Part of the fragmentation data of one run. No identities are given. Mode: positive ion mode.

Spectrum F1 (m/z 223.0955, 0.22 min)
218.984[100%]
190.988[39%]
223.095[31%]
84.081[13%]
205.037[9%]
200.973[9%]
162.994[7%]
220.983[4%]
153.009[4%]
134.999[4%]
94.065[4%]

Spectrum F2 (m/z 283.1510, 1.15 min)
283.152[100%]
265.155[11%]
225.075[9%]
84.081[6%]
183.097[5%]

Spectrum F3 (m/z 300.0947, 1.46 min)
300.095[100%]
70.065[4%]
244.742[2%]
255.995[2%]
86.968[2%]

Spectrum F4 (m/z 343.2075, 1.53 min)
343.209[100%]
84.081[8%]
86.050[7%]
144.913[7%]
73.010[6%]

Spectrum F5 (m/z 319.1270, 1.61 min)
319.127[100%]
301.117[39%]
211.086[25%]
57.949[3%]

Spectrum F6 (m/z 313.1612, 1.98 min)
313.162[100%]
84.081[14%]
304.142[8%]
105.070[6%]
152.867[6%]
86.084[5%]
51.913[5%]

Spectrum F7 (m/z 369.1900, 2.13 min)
369.188[100%]
84.081[12%]
110.071[6%]
148.111[5%]
65.979[5%]
185.850[5%]
152.997[4%]
60.020[4%]
54.943[4%]

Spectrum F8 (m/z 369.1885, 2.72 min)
369.188[100%]
84.081[4%]
351.177[4%]
351.216[3%]
203.947[2%]
70.066[2%]
109.127[2%]
358.417[2%]
276.144[2%]
157.099[2%]

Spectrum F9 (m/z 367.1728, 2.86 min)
367.172[100%]
191.081[5%]
190.097[5%]
70.065[4%]
84.081[4%]
349.203[4%]
86.097[3%]
137.045[3%]
349.162[3%]
116.071[3%]
105.070[3%]
123.079[2%]
107.049[2%]
76.098[2%]
73.074[2%]
54.079[2%]

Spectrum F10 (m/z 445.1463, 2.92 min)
445.147[100%]
70.065[11%]
415.136[10%]
86.096[8%]
248.065[7%]
84.081[6%]
249.072[5%]
128.069[5%]
59.050[4%]

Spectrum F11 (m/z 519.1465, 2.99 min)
519.146[100%]
116.071[11%]
227.114[4%]
365.086[4%]
70.065[3%]

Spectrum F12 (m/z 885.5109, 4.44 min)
343.165[100%]
180.102[56%]
468.249[29%]
344.169[10%]
331.164[8%]
83.086[4%]
126.091[3%]
181.105[3%]

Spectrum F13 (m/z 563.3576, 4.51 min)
563.357[100%]
180.102[39%]
255.149[10%]
271.144[9%]
155.107[6%]
148.075[5%]
377.286[5%]
530.347[5%]
119.123[5%]
84.871[5%]
60.059[4%]

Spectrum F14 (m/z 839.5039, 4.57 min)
298.167[100%]
194.117[73%]
422.243[52%]
297.159[50%]
547.326[31%]
272.152[28%]
299.173[19%]
180.102[12%]
423.249[12%]
225.138[9%]
134.097[4%]
271.144[4%]
285.159[3%]

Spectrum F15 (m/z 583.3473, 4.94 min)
297.123[100%]
298.126[13%]
583.343[6%]
299.138[6%]

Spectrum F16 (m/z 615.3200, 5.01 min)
202.084[100%]
313.151[56%]
311.135[43%]
315.167[22%]
325.152[16%]
323.137[15%]
203.087[5%]
148.074[4%]
327.168[4%]
146.058[4%]
180.101[4%]
125.096[4%]
324.137[4%]
314.155[3%]
415.980[3%]
185.058[3%]

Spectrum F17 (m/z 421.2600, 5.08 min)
421.262[100%]
81.070[16%]
93.070[15%]
149.096[14%]
133.101[13%]
107.085[13%]
95.085[12%]
109.101[11%]
131.086[11%]
295.145[11%]
121.101[11%]
67.054[10%]
296.146[9%]
125.096[9%]
69.070[9%]
175.111[9%]
71.050[9%]
70.066[9%]
183.116[8%]
123.080[8%]
119.086[8%]
97.065[8%]
123.117[8%]
151.075[8%]
175.148[7%]
159.117[7%]
385.237[7%]
101.060[7%]

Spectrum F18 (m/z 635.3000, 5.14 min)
349.143[100%]
367.154[30%]
224.059[27%]
331.135[20%]
343.142[18%]
242.070[11%]
385.144[10%]
510.228[10%]
164.047[9%]
227.129[7%]
456.214[5%]
350.147[4%]
189.111[4%]

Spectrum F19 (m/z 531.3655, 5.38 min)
531.371[100%]
125.096[18%]
97.101[10%]
140.068[9%]
55.055[8%]
69.070[7%]
83.086[7%]
119.085[6%]
147.117[6%]
183.116[6%]
95.085[6%]
290.284[6%]
145.101[5%]
331.194[5%]
127.100[5%]
81.070[5%]
135.116[5%]
123.081[4%]

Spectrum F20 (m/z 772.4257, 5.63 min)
301.154[100%]
180.102[39%]
359.196[24%]
480.252[10%]
302.159[8%]
484.277[7%]
211.134[5%]
278.938[5%]

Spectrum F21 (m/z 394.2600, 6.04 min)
394.263[100%]
115.036[8%]
81.070[8%]
95.085[7%]
121.101[7%]
163.112[7%]
348.203[5%]
83.085[5%]
183.118[5%]
147.117[5%]
69.070[5%]
125.096[5%]
109.101[5%]
93.070[5%]
107.085[5%]
119.086[5%]
91.054[5%]
67.055[4%]
165.092[4%]
210.791[4%]
55.055[4%]
131.021[4%]
78.896[4%]
65.053[4%]

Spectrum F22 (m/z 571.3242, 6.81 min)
202.084[100%]
315.167[60%]
327.168[24%]
148.073[23%]
571.324[5%]
316.171[5%]
184.074[4%]
203.087[4%]

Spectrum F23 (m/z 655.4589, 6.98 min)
337.182[100%]
355.193[59%]
335.166[22%]
338.185[7%]
336.185[7%]
356.196[5%]
373.203[4%]
333.152[3%]
353.177[3%]

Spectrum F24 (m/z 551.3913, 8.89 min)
551.392[100%]
211.094[39%]
468.560[6%]
90.972[5%]

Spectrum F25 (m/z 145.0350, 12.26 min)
122.019[100%]
121.966[44%]
84.960[17%]
97.008[11%]
62.929[8%]
102.970[5%]
103.955[5%]
126.956[3%]

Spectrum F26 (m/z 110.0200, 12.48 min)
87.004[100%]
69.934[16%]
72.937[14%]
96.009[13%]
67.055[10%]
77.999[6%]
90.947[5%]
88.004[5%]

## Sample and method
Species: Homo sapiens
MS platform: Q Exactive
Run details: material: stool; treatment: baseline (normal sleep); extract: ethanol-water (9:1); time: visit 2; method: C18 reverse phase, positive mode, Q Exactive
Study: ONR Primary - Stool
Accession: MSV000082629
